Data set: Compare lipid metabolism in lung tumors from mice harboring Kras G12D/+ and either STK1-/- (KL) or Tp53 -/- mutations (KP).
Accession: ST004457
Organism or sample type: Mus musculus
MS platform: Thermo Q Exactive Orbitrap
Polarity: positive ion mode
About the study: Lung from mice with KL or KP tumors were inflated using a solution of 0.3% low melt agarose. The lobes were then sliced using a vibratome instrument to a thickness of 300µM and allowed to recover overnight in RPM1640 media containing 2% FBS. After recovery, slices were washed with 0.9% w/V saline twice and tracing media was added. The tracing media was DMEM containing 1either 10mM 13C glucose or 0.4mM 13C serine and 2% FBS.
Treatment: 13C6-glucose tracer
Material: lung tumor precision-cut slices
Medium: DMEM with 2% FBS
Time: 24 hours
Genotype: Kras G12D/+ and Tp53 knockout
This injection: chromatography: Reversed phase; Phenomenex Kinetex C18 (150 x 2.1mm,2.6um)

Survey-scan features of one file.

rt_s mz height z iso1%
729 610.183 2.4e6 1 53
729 1558.157 8.7e5 - -
730 797.587 2.8e6 - -
730 1514.095 2.3e6 1 99
730 774.592 2.0e6 - -
730 1514.181 1.4e6 1 146
730 692.522 7.5e6 1 52
730 775.595 5.7e6 1 50
730 767.679 4.9e6 1 29
730 1525.219 8.0e5 - -
731 1532.141 2.4e6 1 114
731 800.598 1.7e6 - -
731 770.510 9.6e5 - -
732 754.537 4.2e6 1 52
732 695.531 3.5e6 1 36
732 1508.148 1.8e6 1 134
732 1457.077 1.2e6 - -
732 607.508 8.1e5 - -
732 1442.098 8.0e5 - -
732 1479.158 6.6e6 - -
732 1490.093 5.7e6 1 84
732 773.587 4.2e6 - -
732 1467.104 3.3e6 - -
732 1551.151 7.8e5 - -
732 502.293 7.6e5 - -
733 1527.150 6.8e6 - -
733 1492.107 6.4e6 1 67
733 861.669 5.1e6 1 58
733 746.508 4.3e6 1 43
733 730.538 1.9e6 - -
733 1416.042 1.4e6 - -
733 1440.135 1.1e6 - -
733 583.508 5.7e6 1 48
733 1510.161 2.2e6 - -
733 1517.114 1.6e6 - -
733 1456.075 8.8e5 - -
734 1434.089 4.2e6 1 77
734 816.589 3.3e6 1 67
734 1509.197 3.3e6 1 100
734 1509.109 3.0e6 - -
734 1437.100 2.3e6 - -
734 747.573 1.4e6 - -
734 559.508 1.3e6 - -
734 1478.072 1.3e6 - -
734 1401.051 1.0e6 - -
734 757.622 6.8e6 1 49
734 553.568 4.5e6 1 44
734 1512.170 2.2e6 - -
734 1498.061 2.0e6 1 91
734 709.584 1.2e6 - -
735 1464.116 4.0e6 - -
735 669.334 1.4e6 - -
735 788.678 1.4e6 - -
735 1508.105 3.7e6 - -
735 1543.147 1.1e6 - -
735 704.578 1.0e6 - -
735 1467.058 7.4e5 - -
736 571.579 3.2e6 1 55
736 1427.064 2.6e6 1 67
736 1452.066 5.1e6 1 70
736 1533.200 4.4e6 1 93
736 1552.167 3.2e6 1 107
736 1465.119 2.6e6 1 82
736 781.654 2.3e6 1 58
736 785.668 2.1e6 1 70
736 789.681 1.8e6 1 38
736 1514.212 1.4e6 1 128
736 759.626 1.4e6 - -
736 1578.188 1.2e6 - -
736 822.600 1.2e6 - -
737 1442.058 3.6e6 1 95
737 546.524 2.0e6 - -
737 564.535 2.0e6 - -
737 1582.197 1.0e6 - -
737 1542.145 1.0e6 - -
737 1478.116 4.4e6 1 88
737 705.552 2.6e6 - -
737 1419.060 1.3e6 - -
737 580.529 8.5e5 - -
738 1510.121 6.7e6 1 87
738 1481.125 4.2e6 1 83
738 1513.133 3.7e6 1 92
738 577.519 2.7e6 1 48
738 585.524 2.7e6 1 46
738 1493.137 1.9e6 - -
738 1512.175 1.5e6 - -
738 1500.077 1.2e6 1 82
738 1455.107 1.2e6 1 89
738 1436.068 1.0e6 1 60
738 780.553 9.8e5 - -
738 1418.056 7.9e5 - -
738 785.577 6.7e6 - -
738 1476.073 4.0e6 1 77
738 1579.186 1.2e6 - -
738 1577.202 1.1e6 - -
738 1421.070 8.9e5 - -
739 1554.182 3.7e6 1 113
739 731.580 3.0e6 - -
739 762.661 1.7e6 - -
739 1509.165 1.7e6 - -
739 706.556 9.4e5 - -
739 908.770 8.6e5 - -
739 773.528 8.5e5 - -
739 609.524 8.1e5 - -
739 1511.173 1.4e6 - -
739 1471.087 1.4e6 - -
739 729.575 1.2e6 - -
739 689.530 9.8e5 - -
739 556.493 7.8e5 - -
740 1512.127 3.5e6 - -
740 1468.073 2.0e6 1 92
740 521.456 1.6e6 - -
740 524.466 1.1e6 - -
740 1420.071 9.6e5 - -
740 756.611 7.9e5 - -
740 820.738 5.4e6 1 59
740 730.575 4.0e6 - -
740 994.786 1.8e6 - -
740 971.789 1.6e6 - -
740 717.526 1.2e6 - -
740 924.801 6.8e5 - -
741 798.600 2.2e6 1 47
741 697.592 2.2e6 1 47
741 688.527 2.0e6 - -
741 778.565 1.3e6 - -
741 1516.148 1.3e6 - -
741 1563.206 1.2e6 1 103
741 907.794 1.0e6 - -
741 801.611 1.0e6 - -
741 755.569 6.6e6 1 38
741 1560.134 9.8e5 - -
741 1587.154 8.5e5 - -
741 849.765 8.2e5 - -
741 836.543 7.2e5 - -
741 754.604 7.1e5 - -
742 732.590 5.0e6 1 50
742 1594.178 3.0e6 1 149
742 1568.164 2.7e6 1 95
742 800.559 1.4e6 - -
742 680.525 1.2e6 - -
742 995.789 1.2e6 - -
742 743.531 1.1e6 - -
742 551.503 8.8e5 - -
742 923.780 7.9e5 - -
743 633.519 1.6e6 1 41
743 1552.129 1.5e6 1 120
743 1627.150 1.4e6 - -
743 1534.118 1.3e6 - -
743 856.581 1.3e6 - -
743 1526.115 1.3e6 1 78
743 690.543 1.2e6 - -
743 902.808 1.0e6 - -
743 848.647 1.0e6 - -
743 1562.144 9.3e5 1 113
743 1543.091 9.3e5 1 113
743 845.638 8.7e5 - -
743 683.534 8.7e5 - -
743 898.776 8.0e5 - -
743 842.628 7.6e5 - -
743 651.534 1.5e6 1 58
743 1584.098 1.5e6 1 94
743 1521.102 1.3e6 1 53
743 806.603 1.2e6 1 77
743 1583.214 1.1e6 - -
743 847.644 9.1e5 - -
743 894.754 8.0e5 - -
743 840.574 7.7e5 - -
744 745.621 6.2e6 1 46
744 1570.177 4.1e6 1 124
744 804.592 2.9e6 1 45
744 1516.073 2.4e6 1 84
744 1644.195 2.4e6 1 104
744 814.535 1.7e6 1 49
744 1538.146 1.6e6 1 84
744 1587.111 1.5e6 1 62
744 630.509 1.5e6 - -
744 849.651 1.4e6 - -
744 802.626 1.4e6 - -
744 1581.206 1.4e6 - -
744 1605.208 1.2e6 - -
744 534.524 1.2e6 - -
744 846.640 9.2e5 - -
744 762.543 6.0e6 1 50
744 1602.146 2.9e6 1 95
744 704.559 1.9e6 - -
744 1529.129 1.7e6 1 66
744 1535.125 1.5e6 - -
745 1620.194 5.4e6 1 126
745 1544.163 4.6e6 1 82
745 827.657 2.8e6 1 45
745 832.582 2.4e6 1 78
745 1492.074 1.9e6 1 84
745 758.620 6.7e5 - -
745 1623.204 7.4e6 1 82
745 823.644 4.5e6 1 76
745 822.641 3.9e6 - -
745 1560.099 3.1e6 1 109
745 818.626 2.6e6 - -
745 826.776 2.4e6 - -
745 820.635 1.9e6 - -
